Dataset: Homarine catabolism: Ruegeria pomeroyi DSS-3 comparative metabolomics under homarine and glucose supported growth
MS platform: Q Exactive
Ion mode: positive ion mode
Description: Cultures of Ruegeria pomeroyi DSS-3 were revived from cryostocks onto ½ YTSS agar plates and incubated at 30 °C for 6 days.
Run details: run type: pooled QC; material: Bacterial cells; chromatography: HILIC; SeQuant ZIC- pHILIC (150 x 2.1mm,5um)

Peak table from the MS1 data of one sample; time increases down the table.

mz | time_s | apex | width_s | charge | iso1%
255.1590 | 88 | 5.0e4 | 8 | - | -
370.2801 | 88 | 4.7e4 | 13 | - | -
159.0655 | 88 | 4.1e4 | 4 | - | -
221.1540 | 88 | 4.1e4 | 11 | - | -
125.0712 | 88 | 4.0e4 | 7 | - | -
367.2556 | 88 | 3.3e4 | 8 | - | -
360.2538 | 88 | 2.8e4 | 10 | - | -
336.1653 | 89 | 1.3e5 | 19 | - | -
325.1257 | 89 | 9.3e4 | 11 | - | -
100.0479 | 89 | 8.6e4 | 23 | - | -
301.1799 | 89 | 7.4e4 | 22 | - | -
271.1693 | 89 | 6.1e4 | 18 | - | -
348.2170 | 89 | 6.0e4 | 25 | - | -
291.1439 | 89 | 5.9e4 | 14 | - | -
237.1850 | 89 | 4.8e4 | 11 | - | -
468.2437 | 89 | 4.7e4 | 12 | - | -
428.2859 | 89 | 4.5e4 | 17 | - | -
516.3736 | 89 | 4.0e4 | 12 | - | -
362.1810 | 89 | 3.7e4 | 5 | - | -
305.1748 | 89 | 3.7e4 | 12 | - | -
329.1747 | 89 | 3.6e4 | 12 | - | -
273.1486 | 89 | 3.0e4 | 11 | - | -
410.2026 | 90 | 1.0e5 | 15 | - | -
366.1764 | 90 | 9.5e4 | 10 | - | -
195.1381 | 90 | 9.4e4 | 16 | - | -
380.1918 | 90 | 8.8e4 | 10 | - | -
285.1485 | 90 | 6.6e4 | 19 | - | -
336.2020 | 90 | 5.5e4 | 12 | - | -
98.9847 | 90 | 5.2e4 | 19 | - | -
269.1539 | 90 | 5.2e4 | 19 | - | -
317.1750 | 90 | 4.7e4 | 15 | - | -
253.1799 | 90 | 4.6e4 | 13 | - | -
241.1799 | 90 | 4.3e4 | 14 | - | -
300.2172 | 90 | 4.1e4 | 14 | - | -
366.2279 | 90 | 4.1e4 | 17 | - | -
199.1694 | 90 | 4.1e4 | 26 | - | -
277.1800 | 90 | 3.9e4 | 18 | - | -
496.2936 | 90 | 3.8e4 | 13 | - | -
400.2907 | 91 | 1.0e5 | 18 | - | -
382.2076 | 91 | 8.3e4 | 14 | - | -
230.2480 | 91 | 8.1e4 | 90 | - | -
101.0602 | 91 | 7.6e4 | 11 | - | -
289.2010 | 91 | 7.4e4 | 20 | - | -
115.0757 | 91 | 7.2e4 | 21 | - | -
532.2602 | 91 | 6.1e4 | 13 | - | -
109.1016 | 91 | 5.2e4 | 34 | - | -
370.2440 | 91 | 4.9e4 | 14 | - | -
442.2287 | 91 | 4.5e4 | 18 | - | -
376.2138 | 91 | 4.4e4 | 13 | - | -
192.1749 | 91 | 4.4e4 | 33 | - | -
227.3507 | 91 | 4.2e4 | 7 | - | -
504.3373 | 91 | 4.2e4 | 11 | - | -
105.0703 | 91 | 3.9e4 | 10 | - | -
413.2940 | 91 | 3.8e4 | 5 | - | -
629.2834 | 91 | 3.6e4 | 8 | - | -
482.2236 | 91 | 3.4e4 | 13 | - | -
132.1021 | 91 | 3.3e4 | 8 | - | -
293.1740 | 91 | 2.8e4 | 6 | - | -
308.2430 | 92 | 1.3e5 | 21 | - | -
310.2221 | 92 | 1.1e5 | 16 | - | -
354.2488 | 92 | 1.0e5 | 23 | - | -
307.2115 | 92 | 1.0e5 | 15 | - | -
366.2850 | 92 | 7.0e4 | 34 | - | -
213.1485 | 92 | 6.4e4 | 15 | - | -
181.1224 | 92 | 5.9e4 | 13 | - | -
452.2125 | 92 | 5.5e4 | 15 | - | -
198.1280 | 92 | 4.3e4 | 27 | - | -
259.1478 | 92 | 4.2e4 | 11 | - | -
249.1851 | 92 | 3.6e4 | 19 | - | -
292.1909 | 92 | 3.3e4 | 11 | - | -
329.2804 | 92 | 3.2e4 | 9 | - | -
216.1596 | 92 | 3.1e4 | 15 | - | -
228.1497 | 93 | 1.3e5 | 14 | - | -
350.2175 | 93 | 1.2e5 | 14 | - | -
123.0807 | 93 | 6.7e4 | 24 | - | -
243.6847 | 93 | 5.5e4 | 12 | - | -
239.1279 | 93 | 5.2e4 | 17 | - | -
428.3224 | 93 | 5.1e4 | 16 | - | -
414.3060 | 93 | 5.0e4 | 14 | - | -
460.3117 | 93 | 4.7e4 | 10 | - | -
119.0688 | 93 | 4.6e4 | 15 | - | -
112.0622 | 93 | 4.4e4 | 22 | - | -
235.1693 | 93 | 4.0e4 | 7 | - | -
89.1079 | 93 | 3.8e4 | 33 | - | -
288.2898 | 93 | 3.8e4 | 22 | - | -
307.1751 | 93 | 2.6e4 | 7 | - | -
293.1384 | 94 | 1.4e5 | 17 | - | -
290.1599 | 94 | 1.3e5 | 15 | - | -
296.2069 | 94 | 8.1e4 | 15 | - | -
209.1538 | 94 | 4.9e4 | 25 | - | -
121.1015 | 94 | 4.5e4 | 16 | - | -
231.1227 | 94 | 4.4e4 | 20 | - | -
333.2063 | 94 | 3.8e4 | 6 | - | -
193.1590 | 94 | 3.8e4 | 26 | - | -
404.2065 | 94 | 3.7e4 | 19 | - | -
356.1917 | 94 | 3.6e4 | 10 | - | -
158.1541 | 94 | 1.1e5 | 13 | - | -
396.2234 | 94 | 9.4e4 | 17 | - | -
163.0755 | 94 | 8.9e4 | 15 | - | -
305.1596 | 94 | 8.3e4 | 12 | - | -
346.2226 | 94 | 6.2e4 | 19 | - | -
332.1861 | 94 | 6.0e4 | 22 | - | -
354.2126 | 94 | 5.0e4 | 14 | - | -
430.3014 | 94 | 4.2e4 | 16 | - | -
225.1486 | 94 | 4.1e4 | 12 | - | -
252.1888 | 94 | 3.8e4 | 9 | - | -
350.1813 | 94 | 3.6e4 | 12 | - | -
185.1175 | 94 | 3.3e4 | 7 | - | -
259.1698 | 94 | 3.1e4 | 15 | - | -
137.0962 | 94 | 2.8e4 | 11 | - | -
308.1705 | 95 | 1.3e5 | 20 | - | -
276.1444 | 95 | 9.1e4 | 10 | - | -
249.1698 | 95 | 7.5e4 | 11 | - | -
321.1551 | 95 | 6.4e4 | 7 | - | -
312.1656 | 95 | 5.5e4 | 12 | - | -
214.1803 | 95 | 4.7e4 | 10 | - | -
398.2390 | 95 | 4.4e4 | 13 | - | -
246.1702 | 95 | 4.3e4 | 18 | - | -
400.2554 | 95 | 4.0e4 | 11 | - | -
310.1860 | 95 | 4.0e4 | 21 | - | -
173.0810 | 95 | 4.0e4 | 10 | - | -
251.1641 | 95 | 3.6e4 | 17 | - | -
255.1956 | 95 | 2.8e4 | 9 | - | -
202.1439 | 95 | 2.3e4 | 12 | - | -
199.1807 | 96 | 1.3e5 | 16 | - | -
217.1072 | 96 | 1.3e5 | 11 | - | -
352.1968 | 96 | 1.0e5 | 22 | - | -
363.2130 | 96 | 8.2e4 | 10 | - | -
91.0548 | 96 | 7.2e4 | 32 | - | -
234.1338 | 96 | 5.1e4 | 9 | - | -
274.1650 | 96 | 5.0e4 | 13 | - | -
294.1913 | 96 | 5.0e4 | 12 | - | -
394.2084 | 96 | 4.1e4 | 16 | - | -
343.1157 | 96 | 3.9e4 | 9 | - | -
111.0808 | 96 | 3.5e4 | 24 | - | -
104.0374 | 96 | 3.3e4 | 22 | - | -
242.1753 | 96 | 3.2e4 | 13 | - | -
214.1439 | 96 | 3.1e4 | 21 | - | -
461.2787 | 96 | 3.1e4 | 16 | - | -
151.1119 | 96 | 3.0e4 | 18 | - | -
229.1072 | 97 | 1.2e5 | 18 | - | -
370.2074 | 97 | 1.1e5 | 11 | - | -
205.1073 | 97 | 9.2e4 | 10 | - | -
222.1338 | 97 | 7.2e4 | 10 | - | -
398.2022 | 97 | 4.4e4 | 18 | - | -
490.3222 | 97 | 4.4e4 | 11 | - | -
241.1071 | 97 | 4.2e4 | 8 | - | -
207.1594 | 97 | 4.0e4 | 10 | - | -
234.1854 | 97 | 4.0e4 | 45 | - | -
97.0653 | 97 | 3.6e4 | 28 | - | -
340.1969 | 97 | 3.3e4 | 21 | - | -
357.1522 | 97 | 3.0e4 | 11 | - | -
211.0967 | 98 | 9.6e4 | 13 | - | -
342.2489 | 98 | 6.9e4 | 13 | - | -
144.1384 | 98 | 6.3e4 | 13 | - | -
123.1171 | 98 | 5.6e4 | 15 | - | -
211.1694 | 98 | 5.3e4 | 22 | - | -
416.2851 | 98 | 4.9e4 | 12 | - | -
474.3274 | 98 | 3.7e4 | 19 | - | -
107.0860 | 98 | 3.7e4 | 31 | - | -
304.1389 | 98 | 3.5e4 | 10 | - | -
139.1119 | 98 | 2.8e4 | 27 | - | -
322.1498 | 99 | 1.2e5 | 12 | - | -
222.1434 | 99 | 9.2e4 | 16 | - | -
149.0599 | 99 | 8.4e4 | 11 | - | -
287.1125 | 99 | 4.9e4 | 8 | - | -
153.0911 | 99 | 4.4e4 | 18 | - | -
227.1641 | 99 | 4.2e4 | 19 | - | -
89.0603 | 99 | 4.2e4 | 8 | - | -
564.3592 | 99 | 4.1e4 | 8 | - | -
254.1599 | 99 | 4.0e4 | 11 | - | -
327.1053 | 99 | 3.6e4 | 12 | - | -
250.1289 | 99 | 3.5e4 | 15 | - | -
162.1279 | 99 | 2.6e4 | 19 | - | -
340.2331 | 100 | 1.1e5 | 19 | - | -
340.1604 | 100 | 8.4e4 | 14 | - | -
170.1541 | 100 | 6.4e4 | 13 | - | -
520.3337 | 100 | 6.4e4 | 20 | - | -
416.2488 | 100 | 6.1e4 | 12 | - | -
169.1225 | 100 | 5.1e4 | 14 | - | -
372.2593 | 100 | 4.7e4 | 13 | - | -
107.0707 | 100 | 4.0e4 | 18 | - | -
532.2963 | 100 | 3.1e4 | 7 | - | -
197.1174 | 100 | 3.1e4 | 14 | - | -
352.1605 | 101 | 1.4e5 | 15 | - | -
200.1646 | 101 | 9.9e4 | 16 | - | -
259.1177 | 101 | 5.0e4 | 16 | - | -
428.2127 | 101 | 4.6e4 | 14 | - | -
237.1333 | 101 | 4.4e4 | 9 | - | -
233.1023 | 101 | 3.0e4 | 7 | - | -
228.0690 | 101 | 2.8e4 | 81 | - | -
477.3101 | 101 | 2.5e4 | 9 | - | -
332.2220 | 101 | 2.2e4 | 7 | - | -
277.1283 | 102 | 1.1e5 | 8 | - | -
186.1490 | 102 | 4.5e4 | 17 | - | -
191.1279 | 102 | 3.9e4 | 13 | - | -
356.2280 | 102 | 3.8e4 | 10 | - | -
105.0703 | 102 | 3.7e4 | 11 | - | -
85.0403 | 102 | 3.5e4 | 23 | - | -
182.1177 | 102 | 3.3e4 | 17 | - | -
493.3277 | 102 | 2.8e4 | 35 | - | -
133.1014 | 102 | 2.5e4 | 8 | - | -
282.1913 | 103 | 6.8e4 | 11 | - | -
282.1550 | 103 | 6.4e4 | 13 | - | -
402.2696 | 103 | 4.5e4 | 15 | - | -
358.2437 | 103 | 3.5e4 | 9 | - | -
298.1863 | 103 | 3.0e4 | 5 | - | -
269.1000 | 103 | 3.0e4 | 7 | - | -
73.0655 | 103 | 2.9e4 | 12 | - | -
133.0635 | 103 | 2.7e4 | 12 | - | -
78.9564 | 103 | 2.5e4 | 91 | - | -
200.1283 | 103 | 2.4e4 | 10 | - | -
227.2006 | 103 | 2.3e4 | 8 | - | -
372.2230 | 104 | 5.1e4 | 9 | - | -
95.0861 | 104 | 5.1e4 | 35 | - | -
326.1811 | 104 | 3.7e4 | 19 | - | -
143.0864 | 104 | 2.8e4 | 6 | - | -
180.0445 | 104 | 2.3e4 | 4 | - | -
252.1441 | 104 | 2.3e4 | 7 | - | -
174.1125 | 104 | 2.0e4 | 8 | - | -
228.1232 | 104 | 1.7e4 | 11 | - | -
244.1909 | 105 | 1.4e5 | 21 | - | -
198.1854 | 105 | 6.8e4 | 20 | - | -
328.1968 | 105 | 6.2e4 | 11 | - | -
183.1018 | 105 | 5.3e4 | 15 | - | -
172.1333 | 105 | 4.4e4 | 11 | - | -
115.0918 | 105 | 3.6e4 | 7 | - | -
149.1174 | 105 | 3.5e4 | 7 | - | -
154.1228 | 105 | 3.2e4 | 10 | - | -
140.1071 | 105 | 3.1e4 | 32 | - | -
165.1470 | 105 | 2.7e4 | 40 | - | -
109.0653 | 105 | 2.0e4 | 21 | - | -
226.1802 | 106 | 1.3e5 | 10 | - | -
476.3071 | 106 | 1.1e5 | 17 | - | -
216.1960 | 106 | 6.5e4 | 16 | - | -
268.1755 | 106 | 6.0e4 | 12 | - | -
229.0868 | 106 | 4.8e4 | 7 | - | -
208.1698 | 106 | 3.6e4 | 73 | - | -
194.1542 | 106 | 3.0e4 | 16 | - | -
150.0915 | 106 | 2.9e4 | 12 | - | -
260.1858 | 106 | 2.9e4 | 17 | - | -
314.2175 | 106 | 2.5e4 | 9 | - | -
197.1731 | 106 | 2.5e4 | 12 | - | -
247.1178 | 106 | 2.5e4 | 11 | - | -
158.0966 | 106 | 2.4e4 | 17 | - | -
193.1437 | 106 | 1.3e5 | 9 | - | -
280.1393 | 106 | 5.2e4 | 13 | - | -
180.1021 | 106 | 4.2e4 | 15 | - | -
262.1439 | 106 | 2.0e4 | 43 | - | -
95.0190 | 106 | 1.8e4 | 8 | - | -
210.1702 | 107 | 5.7e4 | 9 | - | -
148.1122 | 107 | 4.0e4 | 50 | - | -
135.1018 | 107 | 3.6e4 | 9 | - | -
286.1568 | 107 | 2.8e4 | 10 | - | -
317.1232 | 108 | 2.3e4 | 7 | - | -
400.8875 | 108 | 2.0e4 | 5 | - | -
141.0911 | 108 | 2.0e4 | 35 | - | -
207.0589 | 109 | 7.0e4 | 8 | - | -
354.1762 | 109 | 6.3e4 | 24 | - | -
355.3685 | 109 | 1.6e4 | 8 | - | -
146.1177 | 110 | 1.1e5 | 12 | - | -
191.0309 | 110 | 2.9e4 | 10 | - | -
117.0550 | 110 | 2.8e4 | 13 | - | -
121.0889 | 110 | 2.2e4 | 16 | - | -
302.1856 | 110 | 1.8e4 | 13 | - | -
190.0323 | 111 | 1.2e5 | 10 | - | -
134.0904 | 111 | 3.1e4 | 14 | - | -
356.1555 | 111 | 2.3e4 | 7 | - | -
383.1039 | 112 | 4.7e4 | 8 | - | -
604.2453 | 112 | 4.6e4 | 12 | - | -
184.0606 | 112 | 3.5e4 | 6 | - | -
158.1177 | 112 | 3.4e4 | 13 | - | -
327.2016 | 112 | 2.6e4 | 7 | - | -
299.1629 | 112 | 1.9e4 | 8 | - | -
298.1572 | 113 | 2.0e4 | 4 | - | -
610.1841 | 113 | 1.6e4 | 8 | - | -
225.1173 | 113 | 1.6e4 | 5 | - | -
128.0821 | 114 | 1.3e5 | 4 | - | -
151.0976 | 114 | 1.3e5 | 4 | - | -
156.0770 | 114 | 1.0e5 | 5 | - | -
127.0869 | 114 | 9.0e4 | 5 | - | -
152.0819 | 114 | 7.7e4 | 5 | - | -
142.0977 | 114 | 7.2e4 | 4 | - | -
130.0613 | 114 | 6.8e4 | 4 | - | -
103.0507 | 114 | 6.2e4 | 5 | - | -
100.0511 | 114 | 5.9e4 | 4 | - | -
166.0977 | 114 | 5.5e4 | 8 | - | -
100.0398 | 114 | 5.4e4 | 116 | - | -
89.0352 | 114 | 5.2e4 | 15 | - | -
69.0455 | 114 | 4.5e4 | 45 | - | -
115.0506 | 114 | 4.3e4 | 22 | - | -
100.0874 | 114 | 4.1e4 | 5 | - | -
141.0660 | 114 | 3.4e4 | 7 | - | -
144.0809 | 114 | 2.5e4 | 11 | - | -
160.1334 | 114 | 2.5e4 | 18 | - | -
72.0451 | 114 | 2.0e4 | 74 | - | -
118.0618 | 114 | 1.9e4 | 10 | - | -
238.1290 | 114 | 1.8e4 | 6 | - | -
219.0571 | 115 | 9.5e4 | 8 | - | -
302.1963 | 115 | 9.0e4 | 10 | - | -
197.1225 | 115 | 6.8e4 | 10 | - | -
283.1754 | 115 | 6.0e4 | 10 | - | -
233.1022 | 115 | 5.1e4 | 9 | - | -
212.1648 | 115 | 3.3e4 | 12 | - | -
394.1710 | 115 | 3.2e4 | 11 | - | -
133.0636 | 115 | 2.5e4 | 13 | - | -
168.1021 | 115 | 2.0e4 | 13 | - | -
430.2286 | 115 | 1.7e4 | 11 | - | -
273.0946 | 116 | 7.0e4 | 6 | - | -
143.1068 | 116 | 5.6e4 | 10 | - | -
209.1387 | 116 | 2.0e4 | 7 | - | -
98.0970 | 116 | 1.8e4 | 83 | - | -
343.2956 | 117 | 6.7e4 | 34 | - | -
324.1661 | 117 | 4.6e4 | 19 | - | -
225.1100 | 117 | 4.4e4 | 12 | - | -
236.1131 | 117 | 4.1e4 | 9 | - | -
268.1395 | 117 | 2.8e4 | 8 | - | -
149.0962 | 117 | 1.6e4 | 7 | - | -
85.0655 | 117 | 1.6e4 | 7 | - | -
151.0916 | 118 | 1.2e5 | 10 | - | -
192.1596 | 118 | 6.3e4 | 11 | - | -
185.1174 | 118 | 3.8e4 | 16 | - | -
128.1072 | 118 | 2.8e4 | 27 | - | -
193.1277 | 118 | 2.8e4 | 9 | - | -
130.0654 | 118 | 2.1e4 | 9 | - | -
344.1919 | 118 | 1.9e4 | 10 | - | -
218.1389 | 118 | 1.7e4 | 9 | - | -
162.1108 | 118 | 1.7e4 | 15 | - | -
296.1705 | 119 | 1.0e5 | 16 | 1 | 17
248.2222 | 119 | 4.5e4 | 17 | - | -
273.1892 | 119 | 4.3e4 | 19 | - | -
256.1755 | 120 | 6.8e4 | 8 | - | -
167.1069 | 120 | 6.6e4 | 19 | - | -
326.2175 | 120 | 4.3e4 | 21 | - | -
95.0497 | 120 | 1.6e4 | 15 | - | -
229.1913 | 121 | 3.2e4 | 16 | - | -
400.8877 | 121 | 2.1e4 | 16 | - | -
103.0871 | 122 | 9.5e4 | 4 | - | -
128.0821 | 122 | 9.5e4 | 5 | - | -
84.0563 | 122 | 9.3e4 | 4 | - | -
89.0716 | 122 | 8.1e4 | 4 | - | -
145.0973 | 122 | 6.1e4 | 4 | - | -
116.1074 | 122 | 6.0e4 | 21 | - | -
144.0768 | 122 | 4.4e4 | 8 | - | -
127.0617 | 122 | 3.2e4 | 30 | - | -
195.0815 | 122 | 2.5e4 | 15 | - | -
132.0770 | 122 | 2.3e4 | 6 | - | -
150.0854 | 122 | 1.9e4 | 10 | - | -
95.0190 | 122 | 1.8e4 | 12 | - | -
213.1477 | 122 | 1.7e4 | 18 | - | -
114.0554 | 122 | 1.7e4 | 6 | - | -
226.2167 | 122 | 1.7e4 | 18 | - | -
380.1553 | 123 | 5.8e4 | 11 | - | -
289.1283 | 123 | 4.3e4 | 10 | - | -
135.1017 | 123 | 3.2e4 | 7 | - | -
329.1210 | 123 | 3.1e4 | 9 | - | -
84.0814 | 123 | 2.8e4 | 25 | - | -
240.1706 | 123 | 2.1e4 | 14 | - | -
312.2018 | 124 | 1.1e5 | 14 | - | -
356.1917 | 124 | 4.7e4 | 9 | - | -
240.0868 | 124 | 3.6e4 | 11 | - | -
152.1283 | 124 | 3.6e4 | 6 | - | -
174.1491 | 124 | 3.2e4 | 20 | - | -
334.3106 | 124 | 1.9e4 | 53 | - | -
117.1026 | 124 | 1.8e4 | 56 | - | -
238.1651 | 125 | 3.1e4 | 10 | - | -
151.0868 | 125 | 2.5e4 | 25 | - | -
185.1286 | 125 | 2.4e4 | 25 | - | -
232.1545 | 125 | 2.0e4 | 14 | - | -
125.0824 | 126 | 1.2e5 | 4 | - | -
125.0712 | 126 | 8.7e4 | 4 | - | -
111.0921 | 126 | 8.2e4 | 8 | - | -
128.0821 | 126 | 7.2e4 | 4 | - | -
126.1028 | 126 | 7.1e4 | 9 | - | -
153.0773 | 126 | 5.3e4 | 8 | - | -
96.0562 | 126 | 4.1e4 | 4 | - | -
139.0866 | 126 | 3.9e4 | 16 | - | -
96.0813 | 126 | 3.8e4 | 40 | - | -
202.1079 | 126 | 3.3e4 | 18 | - | -
168.0769 | 126 | 2.8e4 | 7 | - | -
142.0612 | 126 | 2.7e4 | 15 | - | -
176.1282 | 126 | 2.4e4 | 7 | - | -
246.1340 | 126 | 1.8e4 | 13 | - | -
153.1023 | 126 | 1.8e4 | 9 | - | -
361.1973 | 126 | 1.6e4 | 10 | - | -
177.1123 | 127 | 1.0e5 | 7 | - | -
89.0603 | 127 | 7.8e4 | 7 | - | -
155.1180 | 127 | 4.7e4 | 13 | - | -
240.1807 | 127 | 2.5e4 | 6 | - | -
182.1905 | 127 | 2.1e4 | 32 | - | -
216.1596 | 127 | 2.0e4 | 9 | - | -
397.2700 | 127 | 1.7e4 | 18 | - | -
130.0865 | 128 | 1.3e5 | 12 | - | -
209.1225 | 128 | 8.0e4 | 8 | - | -
174.1127 | 128 | 4.3e4 | 12 | - | -
290.1600 | 128 | 3.5e4 | 10 | - | -
181.1274 | 128 | 3.2e4 | 8 | - | -
313.2051 | 128 | 1.9e4 | 13 | - | -
227.3319 | 128 | 1.7e4 | 15 | - | -
246.2066 | 129 | 9.4e4 | 14 | - | -
